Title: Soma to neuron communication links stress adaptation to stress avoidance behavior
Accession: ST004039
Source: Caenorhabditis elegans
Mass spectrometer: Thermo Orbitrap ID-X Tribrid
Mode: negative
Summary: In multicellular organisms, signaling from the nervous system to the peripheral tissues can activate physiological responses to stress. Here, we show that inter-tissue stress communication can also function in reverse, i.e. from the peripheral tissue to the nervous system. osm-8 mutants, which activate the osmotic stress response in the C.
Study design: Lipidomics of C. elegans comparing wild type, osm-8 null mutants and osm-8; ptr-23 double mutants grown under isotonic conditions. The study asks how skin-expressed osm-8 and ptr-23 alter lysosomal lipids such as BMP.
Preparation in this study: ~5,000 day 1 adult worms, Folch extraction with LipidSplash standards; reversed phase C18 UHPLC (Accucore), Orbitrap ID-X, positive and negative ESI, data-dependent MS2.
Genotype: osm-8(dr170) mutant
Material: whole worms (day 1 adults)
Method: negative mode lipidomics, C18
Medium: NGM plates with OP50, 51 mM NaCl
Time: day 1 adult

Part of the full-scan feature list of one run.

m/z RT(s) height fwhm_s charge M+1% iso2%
383.3163 325 3.9e4 12 - - -
551.4677 326 5.3e4 47 - - -
441.2124 326 4.8e4 53 - - -
537.2549 328 3.8e4 23 - - -
515.3222 328 3.7e4 70 - - -
896.5645 329 2.1e5 9 1 49 -
880.5682 329 5.6e4 15 - - -
760.5122 329 4.2e4 18 - - -
439.3062 329 4.1e4 20 - - -
258.0230 329 4.1e4 32 - - -
367.2486 329 3.9e4 44 - - -
351.2513 331 1.4e5 8 - - -
856.5121 331 1.1e5 8 1 45 -
878.5535 331 6.9e4 18 1 77 -
517.2285 331 4.4e4 70 - - -
459.1868 331 3.9e4 38 - - -
413.3268 333 1.8e5 8 - - -
425.3056 333 5.8e4 14 - - -
860.5646 334 2.4e5 17 1 53 -
283.2538 334 9.4e4 11 - - -
377.2678 334 6.4e4 8 - - -
844.5693 334 5.4e4 12 - - -
474.1278 334 4.8e4 6 - - -
425.2903 334 4.2e4 44 - - -
344.1792 334 3.7e4 12 - - -
313.0783 336 1.8e5 11 - - -
283.2558 339 1.0e5 14 - - -
856.5330 339 4.9e4 11 - - -
746.1674 339 4.5e4 8 - - -
387.0258 339 4.0e4 40 - - -
445.2804 339 3.9e4 29 - - -
327.1083 339 3.8e4 27 - - -
577.2326 340 1.3e5 9 1 39 -
509.1700 342 1.7e5 20 1 39 -
355.3214 342 1.3e5 11 - - -
395.3526 343 5.4e4 21 - - -
814.5225 343 4.4e4 46 - - -
832.5120 345 1.3e5 12 1 42 -
794.4970 345 9.8e4 11 1 46 -
842.5538 345 8.0e4 8 - - -
283.2543 346 1.1e5 33 - - -
776.4860 346 6.7e4 6 - - -
898.5798 346 6.4e4 30 1 56 -
559.2753 346 5.7e4 23 - - -
397.3682 346 4.0e4 14 - - -
478.2375 346 3.8e4 11 - - -
281.1029 348 4.9e4 52 - - -
854.5538 348 3.9e4 8 - - -
357.1186 348 3.9e4 47 - - -
309.1341 348 3.7e4 18 - - -
325.2746 349 5.9e4 32 - - -
539.4675 349 5.2e4 40 - - -
884.5639 349 4.8e4 17 - - -
310.2022 349 4.5e4 23 - - -
499.2544 349 4.0e4 69 - - -
758.4969 351 1.6e5 8 1 32 -
295.2535 351 1.0e5 6 - - -
810.4915 351 7.2e4 12 - - -
387.2748 351 4.5e4 75 - - -
408.1508 351 4.0e4 40 - - -
607.2969 351 4.0e4 26 - - -
797.4382 352 1.7e5 6 1 63 -
569.1912 352 1.1e5 26 1 40 -
454.1925 354 4.7e4 61 - - -
491.2129 354 4.4e4 70 - - -
789.4700 355 2.6e5 8 1 43 -
346.2595 355 6.6e4 76 - - -
453.2337 355 6.0e4 227 - - -
311.2590 355 5.9e4 76 - - -
862.5795 355 5.4e4 14 - - -
284.1218 355 4.3e4 14 - - -
371.1341 355 3.8e4 26 - - -
389.1449 357 4.6e4 24 - - -
563.2705 358 4.4e4 70 - - -
411.3586 360 6.0e4 6 - - -
471.3325 360 4.7e4 26 - - -
573.2913 360 4.6e4 21 - - -
793.5016 360 4.6e4 29 - - -
415.1603 360 4.3e4 15 - - -
457.3166 360 4.1e4 11 - - -
519.3171 360 3.9e4 24 - - -
283.2743 361 1.4e5 14 - - -
299.2226 361 5.1e4 27 - - -
529.3014 361 4.7e4 70 - - -
332.1794 361 4.4e4 29 - - -
617.3008 361 4.2e4 6 - - -
603.3020 361 4.0e4 21 - - -
433.1712 361 3.8e4 12 - - -
359.1522 363 1.9e5 9 - - -
427.2146 363 1.9e5 12 1 24 -
887.5006 363 1.7e5 8 - - -
888.5030 363 1.6e5 6 - - -
565.2847 363 1.4e5 11 1 55 -
557.2399 363 9.0e4 9 - - -
563.3071 363 6.8e4 137 - - -
858.5844 363 5.8e4 12 - - -
280.2361 363 5.1e4 76 - - -
579.3018 363 4.6e4 18 - - -
593.2813 363 4.4e4 12 - - -
331.2124 363 4.1e4 17 - - -
